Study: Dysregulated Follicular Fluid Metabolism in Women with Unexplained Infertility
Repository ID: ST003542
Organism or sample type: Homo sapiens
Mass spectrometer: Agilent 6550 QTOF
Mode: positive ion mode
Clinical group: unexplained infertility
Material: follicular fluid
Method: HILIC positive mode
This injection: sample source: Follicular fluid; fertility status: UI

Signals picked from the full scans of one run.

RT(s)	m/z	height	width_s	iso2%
193	147.115	4.7e3	59	-
193	279.230	4.5e3	31	-
193	282.190	3.9e3	115	-
193	366.173	3.5e3	24	-
193	669.246	3.4e3	36	-
193	493.179	3.1e3	39	-
193	121.100	2.9e3	31	-
196	281.147	1.7e4	32	-
196	482.356	1.7e4	80	-
196	565.562	1.5e4	110	-
196	128.068	1.2e4	32	-
196	279.135	1.1e4	101	-
196	459.249	1.0e4	66	-
196	126.064	9.0e3	39	-
196	237.124	8.8e3	29	-
196	190.111	7.9e3	35	-
196	465.173	7.9e3	41	-
196	437.141	7.6e3	29	-
196	186.114	6.5e3	42	-
196	424.341	6.5e3	23	-
196	273.108	5.9e3	49	-
196	263.104	4.9e3	81	-
196	235.094	4.8e3	42	-
196	277.085	4.5e3	55	-
196	318.297	4.3e3	84	-
196	593.314	4.0e3	83	-
196	163.110	3.8e3	55	-
196	389.164	3.8e3	19	-
196	515.408	3.8e3	63	-
196	240.123	3.8e3	84	-
196	339.342	3.6e3	61	-
196	299.126	3.6e3	16	-
196	122.070	3.5e3	58	-
196	451.162	3.5e3	25	-
196	308.163	3.3e3	26	-
196	206.137	3.1e3	84	-
196	159.116	3.1e3	22	-
196	372.182	3.0e3	44	-
196	789.267	3.0e3	55	-
196	388.152	2.9e3	46	-
